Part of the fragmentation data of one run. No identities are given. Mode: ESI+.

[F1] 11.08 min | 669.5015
Peak m/z: 111.0808 151.1482 158.9653 185.8914 190.9042 226.9495 243.1739 283.2666 286.8646 294.9442 298.0279 307.2208 311.2933 312.2992 362.9226 430.9122 498.8986 531.3909 542.8764 584.8847 598.3619 631.0955 631.4716 632.4677 666.3900 666.5315 667.3976 667.4724
Rel. Int.: 20 21 58 23 22 93 20 21 21 24 21 25 23 27 38 42 25 22 22 21 21 27 100 26 24 25 80 37

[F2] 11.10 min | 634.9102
Peak m/z: 142.9351 158.9615 184.8910 197.9738 226.9518 252.8722 265.9569 275.9172 281.9402 282.2578 311.2900 323.7411 362.9242 364.9240 372.1567 379.2240 430.9096 483.3318 498.8962 499.9066 538.2990 566.8903 573.4696 595.3688 615.4565 631.4655 632.4692 632.8405
Rel. Int.: 16 41 11 10 100 10 16 10 10 10 13 10 21 12 10 11 38 10 33 12 16 14 11 14 13 22 13 10

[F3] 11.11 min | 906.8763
Peak m/z: 59.8920 158.9600 221.7819 226.9481 232.9025 242.9252 265.9610 294.9350 295.9317 311.9227 321.8709 362.9256 398.3578 413.1588 419.3187 430.9125 489.3274 494.5620 566.8853 621.4863 631.4644 631.8195 636.9628 769.4496 771.8671 801.9138 903.5632 904.5703
Rel. Int.: 12 27 11 100 23 11 22 15 9 11 16 27 9 10 14 17 10 10 33 11 11 10 10 10 10 10 12 16

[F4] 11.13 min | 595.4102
Peak m/z: 131.0736 158.9640 226.9502 236.1330 279.1943 287.2751 293.1714 308.2281 325.0742 343.2160 362.9244 363.9236 374.2174 375.2318 388.8522 430.9094 456.8381 483.2588 511.8172 525.2892 526.2849 537.2921 538.3020 539.3062 540.3102 590.8522 593.3623 593.4304
Rel. Int.: 14 29 71 13 13 12 12 17 13 17 79 13 31 19 28 16 27 17 13 25 18 18 100 48 24 12 15 16

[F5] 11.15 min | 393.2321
Peak m/z: 72.0217 149.0258 151.0940 158.9628 166.9976 190.9890 191.7930 197.9721 226.9498 235.2074 257.0626 275.1605 282.8401 292.7934 295.1856 322.9786 329.2468 346.7932 352.3841 354.2734 368.8237 370.1206 390.2520 390.3817 391.1818 391.2511 391.3179 391.3744
Rel. Int.: 20 16 17 19 25 25 16 17 100 17 16 16 16 21 19 16 15 15 17 15 20 17 17 16 31 17 20 23

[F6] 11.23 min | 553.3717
Peak m/z: 226.9500 235.1301 441.2118 497.2766 498.2804 499.2789 538.2978 550.6230 551.3545 551.6302 553.3783
Rel. Int.: 2 3 3 100 28 5 2 9 13 5 3

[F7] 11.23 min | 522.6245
Peak m/z: 133.0839 144.9291 184.8875 252.8796 270.3047 285.2137 291.1398 320.8630 386.9317 388.8449 390.8448 412.7490 437.2208 443.2969 454.2208 455.3102 456.3187 457.3311 458.9627 464.2608 485.2793 492.5602 505.3125 519.4402 519.4902 519.5561 519.8032 520.4523
Rel. Int.: 51 36 40 37 34 41 51 48 36 100 36 38 47 65 44 38 49 40 54 39 44 55 40 38 37 30 39 55

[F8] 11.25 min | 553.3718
Peak m/z: 235.1271 441.2152 497.2767 498.2799 499.2847 550.6224 551.3522 551.6292 553.3777
Rel. Int.: 4 5 100 36 7 7 14 2 5

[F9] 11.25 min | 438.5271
Peak m/z: 142.9540 184.8874 207.0051 214.2404 232.9135 233.0836 241.8735 244.2876 255.9616 270.3111 284.1855 302.1665 306.9075 345.1383 369.2348 370.2298 371.1662 372.2930 399.8667 433.2215 436.0347 436.1178 436.2152 436.2757
Rel. Int.: 43 45 57 44 43 58 51 55 45 69 48 46 52 42 100 54 38 52 49 43 44 43 64 68

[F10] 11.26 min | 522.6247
Peak m/z: 156.9844 171.0592 172.0759 184.8838 185.8900 186.8927 270.3106 287.1728 318.8661 318.9017 320.8594 330.8506 349.3664 355.2632 364.3710 370.3945 390.2933 390.8519 401.2210 437.1783 443.3152 453.1601 483.3599 486.3049 508.4661 520.3122 520.3741 520.5669
Rel. Int.: 56 55 58 52 81 68 100 55 52 63 60 54 63 56 50 66 68 56 56 52 52 52 52 65 54 76 51 65

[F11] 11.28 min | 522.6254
Peak m/z: 56.9619 151.1131 158.9609 184.8876 209.0292 219.1452 221.9324 234.1548 239.2439 249.0990 252.8748 254.2773 271.3204 277.2469 282.3070 299.1991 320.8636 362.9219 423.2676 436.4845 462.9196 463.1979 514.2098 519.3314 519.8234 520.3604 520.5432 520.5812
Rel. Int.: 24 24 26 100 26 42 29 23 23 24 41 24 25 28 49 23 23 24 25 24 24 26 24 28 26 25 29 39

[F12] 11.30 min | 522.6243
Peak m/z: 153.1559 184.8892 231.9222 235.1310 236.1208 240.2398 251.1014 252.8738 253.2728 254.2778 264.2698 282.3109 283.1107 284.3008 320.8643 320.9535 344.1938 362.8620 386.8699 387.1753 388.8479 424.4445 480.3692 484.2856 520.3672 520.4413 520.5298 520.5652
Rel. Int.: 51 91 47 51 45 48 46 48 55 56 52 72 46 67 100 52 46 52 49 60 75 47 49 48 48 48 72 91

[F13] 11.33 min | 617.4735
Peak m/z: 107.0834 191.9310 194.1321 207.1438 219.1520 226.9475 242.9285 276.1985 284.3047 319.1886 331.2676 340.3466 342.7924 362.9271 369.2714 376.3075 403.3071 430.9109 431.3146 456.8308 479.2017 491.3241 580.4209 583.4072 609.4391 614.3414 615.4582 615.5667
Rel. Int.: 47 46 38 39 37 100 68 38 45 66 62 44 40 37 39 39 46 44 39 38 38 37 40 38 37 79 62 52

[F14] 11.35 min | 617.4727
Peak m/z: 136.0560 149.0560 152.0745 219.1350 221.1573 226.9492 234.1926 243.9397 279.1494 279.1919 311.1821 331.2573 343.1359 361.2375 361.2711 362.2357 379.9148 381.3554 389.2195 394.2761 463.3545 482.3137 535.4314 545.3788 584.3842 614.3403 615.4411 615.5755
Rel. Int.: 21 22 20 20 22 28 40 33 27 46 22 58 21 100 21 28 22 24 23 34 21 26 35 22 22 22 46 24

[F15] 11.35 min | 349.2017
Peak m/z: 207.9583 218.1751 224.2224 302.2102 303.1035 347.1770 347.2249 347.2522
Rel. Int.: 53 61 47 42 54 40 43 100

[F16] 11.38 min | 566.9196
Peak m/z: 108.0828 129.9910 158.9623 188.0523 226.9522 252.8786 271.9551 294.9412 315.0736 362.9287 363.9312 398.9908 430.9143 431.9135 432.9293 455.3167 498.8975 521.4139 522.4639 529.3105 560.5096 561.3936 563.4192 563.4988 564.5059 564.6030 564.8237 565.3253
Rel. Int.: 5 5 14 4 100 10 5 22 5 76 11 4 87 6 8 6 6 6 6 4 5 9 6 6 5 6 5 12

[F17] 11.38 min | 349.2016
Peak m/z: 179.0868 289.0703 305.2594 307.2238 347.1592 347.2503
Rel. Int.: 29 33 24 25 47 100

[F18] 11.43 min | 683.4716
Peak m/z: 137.0581 145.9592 158.9599 194.1236 226.9507 236.1270 265.1377 294.9292 311.9574 320.1982 325.8607 395.8075 404.2104 430.9078 431.3200 446.7957 448.8974 469.3664 473.3807 514.9471 541.3737 548.9903 557.7548 613.3458 620.0182 642.4846 646.2991 681.3691
Rel. Int.: 49 52 56 54 95 49 59 56 59 55 61 52 52 100 51 45 45 69 53 45 47 47 46 73 46 51 45 48

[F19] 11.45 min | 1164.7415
Peak m/z: 125.0985 226.9491 337.0689 420.8948 433.1792 441.2986 456.7423 566.8840 641.2310 657.2764 673.8817 689.3276 732.8069 756.2656 757.2959 876.4019 877.4226 878.4213 879.4043 890.4296 892.4334 908.4360 909.4498 910.4449 911.4178 931.5568 945.5776 1160.7750
Rel. Int.: 14 19 15 14 14 16 16 29 14 19 15 15 14 15 17 76 25 15 18 31 16 100 27 41 16 19 20 15

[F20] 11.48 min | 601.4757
Peak m/z: 147.1136 158.9648 179.1000 197.9697 226.9493 279.1880 282.8136 295.1828 313.3059 345.2404 346.2421 362.9309 393.9377 395.8757 430.9081 438.1890 462.9690 467.1710 469.9163 532.9749 535.4774 598.4039 598.6234 599.3672 599.4658
Rel. Int.: 25 84 28 28 100 30 31 28 32 46 52 44 26 25 27 25 32 26 21 23 23 46 23 25 19

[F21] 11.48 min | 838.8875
Peak m/z: 142.9455 158.9617 164.9185 226.9506 242.9225 317.2143 333.9408 362.9249 366.9005 396.0222 430.9181 431.9186 432.1274 454.9870 494.5637 498.8995 521.2135 566.8945 572.3035 630.3956 631.4670 632.4661 634.8657 698.4883 702.8663 767.4449 771.5009 835.4231
Rel. Int.: 10 17 8 100 12 9 10 41 9 9 22 12 8 11 8 10 8 31 8 8 15 8 30 11 31 11 9 12

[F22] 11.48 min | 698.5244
Peak m/z: 123.0897 158.9625 159.9671 226.9488 263.1264 271.0563 294.9376 362.9256 368.3927 376.0879 411.2390 430.9229 442.8090 444.1334 455.3182 463.3502 469.9153 503.3038 558.0526 566.8880 611.5052 621.4527 629.4415 631.4677 632.4799 633.4733 696.6037 696.6375
Rel. Int.: 16 36 14 100 14 15 20 32 13 15 12 60 15 15 13 13 13 12 15 34 15 13 13 40 19 14 19 20

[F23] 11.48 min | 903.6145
Peak m/z: 158.9592 224.9741 226.9487 265.9492 362.9290 363.9330 399.3324 430.9094 431.0069 456.3082 461.2277 494.5736 498.9101 504.2582 537.2601 539.2609 547.2768 565.2467 566.8884 608.2563 625.2678 631.4679 632.4755 634.8784 702.8718 770.8617 873.5668 901.7233
Rel. Int.: 26 10 100 16 19 10 10 12 11 10 10 11 21 10 10 17 10 21 22 16 20 44 14 26 25 18 10 37

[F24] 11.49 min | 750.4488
Peak m/z: 109.1010 158.9649 216.9421 226.9512 265.9589 309.2327 345.0631 347.1889 430.9131 494.5660 565.7422 594.9199 631.4304 655.3129 693.3512 694.3526 695.3441 698.9723 709.3804 710.3796 711.3795 712.3852 713.3930 746.8542 747.4365 747.5344 747.8566 748.8527
Rel. Int.: 4 5 5 5 4 5 5 5 5 5 6 5 5 6 8 11 15 6 100 38 56 23 8 7 5 5 10 8

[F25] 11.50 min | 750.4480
Peak m/z: 158.9657 185.1158 209.0328 226.9489 243.9314 307.2265 317.2280 331.9756 433.3274 453.3703 466.3748 494.5500 521.2111 534.3535 683.4390 685.3468 692.4827 693.3390 695.3519 697.6459 698.4767 709.3790 709.5559 710.3762 711.3779 712.3871 746.8553 747.8578
Rel. Int.: 9 3 3 13 3 3 4 3 3 3 4 4 4 3 4 3 3 11 5 4 3 100 3 31 49 15 6 4

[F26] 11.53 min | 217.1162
Peak m/z: 189.1371 203.1245 215.0815 215.1261
Rel. Int.: 100 84 95 98

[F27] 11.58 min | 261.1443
Peak m/z: 215.0642 259.1031 259.1480 259.2153 259.2751
Rel. Int.: 100 88 90 86 84

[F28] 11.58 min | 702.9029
Peak m/z: 158.9629 226.9497 227.9525 236.1521 273.0424 295.9460 301.1816 362.9271 363.9369 401.2558 430.9125 457.2782 482.7685 495.5646 498.8995 537.4829 566.9035 612.5147 632.4777 635.4630 636.4669 659.5385 698.4832 698.9882 699.4887 699.7515 699.9713 700.4564
Rel. Int.: 41 100 15 9 9 13 10 33 10 11 90 9 11 10 33 11 14 9 16 12 10 9 10 65 52 12 22 18

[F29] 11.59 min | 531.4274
Peak m/z: 150.9281 158.9639 162.9462 226.9491 227.9558 235.1378 242.9319 278.2036 280.1904 305.1897 305.2557 308.2151 363.7888 417.2436 430.9161 461.1039 482.3663 491.3866 495.3343 506.9271 514.3660 528.3444 528.5165 528.8066 529.3151 529.3694 529.4684 529.5529
Rel. Int.: 13 22 16 100 12 18 13 12 17 11 14 17 13 16 15 12 14 14 12 13 15 12 13 14 27 21 21 12

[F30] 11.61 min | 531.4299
Peak m/z: 158.9663 226.9512 227.9479 230.9234 279.1902 280.1948 320.3231 326.9649 355.2408 362.9324 363.8945 398.3589 417.2754 426.7979 430.9001 436.3073 463.2467 464.1339 495.8385 527.4518 527.8679 528.3069 528.3847 528.5691 529.2210 529.3127 529.3624 529.8058
Rel. Int.: 44 100 19 21 59 19 18 16 18 24 19 16 23 16 19 25 16 16 24 18 16 19 17 27 19 38 32 31

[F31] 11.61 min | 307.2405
Peak m/z: 145.0422 193.8050 202.0677 233.1122 241.1047 278.8375 289.1677 292.0347 305.1553 305.2656
Rel. Int.: 5 8 5 6 5 5 5 7 100 7

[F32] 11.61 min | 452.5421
Peak m/z: 142.0638 193.0106 227.9479 238.9462 242.2836 318.7861 410.0619 413.2561
Rel. Int.: 88 100 71 80 76 84 80 86

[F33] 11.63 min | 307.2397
Peak m/z: 167.0464 220.0512 222.9570 238.9490 240.8974 259.2434 263.1677 305.1574 305.2115
Rel. Int.: 8 6 6 8 7 6 6 100 5

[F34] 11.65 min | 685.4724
Peak m/z: 158.9613 193.1486 214.1527 216.9198 226.9496 294.9336 333.1584 359.2542 362.9348 373.2673 374.0632 422.0819 430.9126 438.1837 459.0789 469.9054 492.5461 498.8961 525.2913 619.4985 620.4938 621.4600 643.4534 665.4893 682.3916 683.3376 683.4327 683.5972
Rel. Int.: 6 6 6 6 30 5 6 5 5 27 8 5 11 5 6 5 6 7 6 8 7 9 16 6 9 9 100 8

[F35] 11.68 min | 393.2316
Peak m/z: 120.9853 146.9781 158.9659 171.0679 226.9526 227.9478 239.1215 315.1575 325.2252 335.1414 336.3705 350.8093 351.1784 377.1841 390.1812 391.2150
Rel. Int.: 87 75 58 96 100 77 79 68 72 81 85 79 75 66 92 98

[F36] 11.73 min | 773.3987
Peak m/z: 110.1029 158.9639 165.2043 203.8337 226.9495 227.9504 265.9742 294.9372 301.1962 345.1580 345.1913 362.9268 417.0086 418.0107 430.9073 432.9143 473.0648 475.0791 494.5708 498.8975 566.8844 606.9001 634.8793 636.8963 639.4001 769.4863 769.6474 771.4871
Rel. Int.: 8 19 9 8 100 13 9 10 8 9 9 21 17 14 24 17 20 9 14 34 18 9 26 9 9 11 9 24

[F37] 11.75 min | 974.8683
Peak m/z: 158.9625 180.1053 197.9919 226.9503 279.1667 294.9344 315.1048 339.9649 355.1884 362.9243 364.9432 419.2292 430.9121 498.8958 541.2261 622.5291 631.4630 632.4651 637.1841 678.3466 702.8594 731.2601 770.8688 771.3369 838.8255 903.5641 906.8138 917.5362
Rel. Int.: 31 10 9 100 13 11 9 10 9 19 9 9 37 17 9 9 17 17 9 12 33 9 18 10 15 14 10 9

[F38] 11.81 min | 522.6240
Peak m/z: 97.0958 158.9616 172.1135 179.1024 184.8889 209.0703 252.8745 270.3257 282.3199 312.3261 315.0129 315.0871 320.8556 321.8568 331.8416 380.4344 381.3394 421.3673 453.1670 454.1675 455.3238 457.3116 490.3055 490.8125 519.3834 519.4727 519.8461 520.5790
Rel. Int.: 83 76 81 79 64 65 75 70 67 75 70 56 83 57 60 59 64 84 59 65 75 81 67 86 60 51 56 100

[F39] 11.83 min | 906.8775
Peak m/z: 158.9615 159.9643 165.0155 226.9511 268.9550 294.9408 308.1203 362.9246 404.9193 414.2155 430.9159 440.1070 449.1508 498.9038 566.8845 632.4703 634.8812 662.2972 702.8560 770.8419 772.8388 838.8243 840.4783 844.0884 903.5784 903.7312 904.5740 904.6440
Rel. Int.: 37 9 11 100 9 13 9 26 9 9 18 9 9 20 10 12 15 13 28 36 11 12 12 10 16 13 37 11

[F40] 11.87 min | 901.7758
Peak m/z: 156.9802 200.9545 215.1017 216.9212 226.9486 367.9146 427.1678 430.9232 469.9316 490.1157 500.9213 526.8164 566.2432 566.9081 599.4940 600.5535 621.4916 625.2728 626.2635 631.4616 634.8826 661.2988 702.8611 751.4835 786.6902 818.5580 838.8489 898.7865
Rel. Int.: 12 11 10 10 100 11 13 19 11 11 14 12 11 12 16 10 10 20 18 21 15 10 14 11 11 10 17 11

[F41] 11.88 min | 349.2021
Peak m/z: 90.9764 107.0710 145.9617 148.9805 154.9892 157.1075 160.1364 215.9492 216.8920 218.1748 249.1534 269.1457 272.2729 276.9001 295.0252 299.9650 304.2511 310.3182 347.1265 347.1878 347.2589
Rel. Int.: 12 13 20 13 14 19 16 14 15 12 18 13 14 12 12 14 15 12 25 25 100

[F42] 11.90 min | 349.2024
Peak m/z: 142.1205 193.0794 261.1438 345.3542 347.1244 347.1726 347.2574
Rel. Int.: 33 36 36 29 35 48 100

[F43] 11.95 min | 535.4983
Peak m/z: 158.9622 219.1286 226.9491 264.9277 265.9628 328.2551 336.9518 362.9259 363.8760 427.4854 438.9618 451.7811 453.7805 470.3641 472.8042 494.5276 500.8332 504.3179 517.4966 521.5270 532.3534 532.4776 532.5392 532.8689 533.3312 533.4142 533.4622 533.5477
Rel. Int.: 35 14 100 15 48 15 16 19 16 14 15 20 17 16 18 16 16 16 17 15 22 20 31 26 42 28 19 22

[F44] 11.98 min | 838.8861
Peak m/z: 134.0869 158.9640 179.0699 226.9500 227.9514 227.9833 228.9580 265.9568 294.9351 362.9251 430.9122 434.0017 447.3334 492.5364 538.9071 566.7912 566.8851 631.4656 634.8638 702.8564 703.8525 709.1776 711.1028 732.5231 756.5314 767.4389 770.8405 771.4845
Rel. Int.: 9 13 8 100 8 8 9 7 12 31 23 7 8 7 9 11 46 16 25 21 7 7 8 7 7 12 10 20

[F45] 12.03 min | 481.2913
Peak m/z: 158.9666 173.0730 182.0014 197.9778 205.1719 226.9507 231.1987 243.9369 258.3120 270.3159 279.1833 332.1751 413.2655 419.3637 434.3805 435.3766 441.2944 441.3328 442.2967 443.3087 446.2830 450.2356 478.3001 478.5214 478.7921 479.2474 479.3062 479.7725
Rel. Int.: 29 27 32 26 22 39 24 47 22 32 27 26 25 23 25 28 100 28 44 22 22 22 23 22 26 49 22 29

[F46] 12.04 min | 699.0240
Peak m/z: 101.1158 142.9334 158.9610 226.9494 243.9408 286.9013 287.1440 292.9606 294.9357 307.2475 311.2880 362.9295 379.9260 430.9156 490.8565 493.8861 498.8965 500.9038 563.8400 566.8832 631.4641 631.8398 632.4749 634.4740 641.5736 682.6038 696.6540 697.4421
Rel. Int.: 6 7 17 100 6 6 7 7 9 6 12 11 7 44 7 7 11 6 7 27 24 7 8 7 6 7 6 8

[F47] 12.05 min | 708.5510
Peak m/z: 226.9496 235.1308 236.1298 277.1810 294.9337 327.0758 363.1689 373.1550 383.1534 439.2006 440.2082 495.2641 496.2678 497.2666 551.3265 552.3291 553.3387 607.3904 608.3989 627.3687 634.8887 663.4526 664.4583 665.4625 704.6483 704.8097 705.5054 706.4881
Rel. Int.: 8 7 6 7 6 8 6 6 6 26 8 100 44 8 51 19 12 21 16 6 6 66 24 18 6 9 6 6

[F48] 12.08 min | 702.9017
Peak m/z: 105.0582 142.9405 158.9630 226.9489 227.9537 283.1413 292.9162 362.9270 383.1459 430.9151 431.9221 439.2029 495.2643 498.8961 551.3308 551.4277 566.8829 607.3878 631.4675 632.4700 633.4505 637.4100 663.4512 699.4186 699.4807 699.9876 700.4449 701.4004
Rel. Int.: 9 9 31 95 15 10 10 25 12 83 17 24 70 36 100 10 11 18 26 24 15 10 75 11 14 10 16 32

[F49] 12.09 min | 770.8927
Peak m/z: 108.0820 109.0842 113.0696 113.1056 158.9618 226.9503 243.9447 294.9294 362.9239 363.9248 430.9133 431.7751 431.9737 451.4483 498.9036 503.2494 567.8784 568.9009 569.9006 631.4603 633.4555 634.8825 635.8884 656.3313 664.4483 702.8691 704.9193 768.4462
Rel. Int.: 36 6 6 6 28 100 7 6 14 9 19 7 8 7 25 6 9 8 6 10 6 22 6 7 7 12 7 8

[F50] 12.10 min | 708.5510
Peak m/z: 439.2020 440.2039 495.2649 496.2690 497.2712 551.3278 552.3294 607.3900 608.3933 663.4550 664.4582 665.4600
Rel. Int.: 9 3 32 12 2 17 8 11 6 100 43 9

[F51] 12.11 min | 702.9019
Peak m/z: 158.9634 226.9497 265.9781 289.1036 294.9342 332.2732 362.9272 367.8997 371.0713 430.9146 431.9080 439.2013 471.5341 495.2600 498.9005 551.3272 566.8898 607.3914 631.4749 633.4720 643.3990 663.4516 685.4340 698.9758 699.4548 700.4588 700.5282 701.2098
Rel. Int.: 46 74 8 8 20 10 17 8 8 79 15 21 9 100 20 57 27 24 21 12 10 78 13 13 15 14 16 8

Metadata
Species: Cyanobacteria
Instrument: maXis
Preparation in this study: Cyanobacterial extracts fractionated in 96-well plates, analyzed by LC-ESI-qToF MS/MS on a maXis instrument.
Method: LC-ESI-qToF MS/MS, maXis
Title: Cyanobacteria
Repository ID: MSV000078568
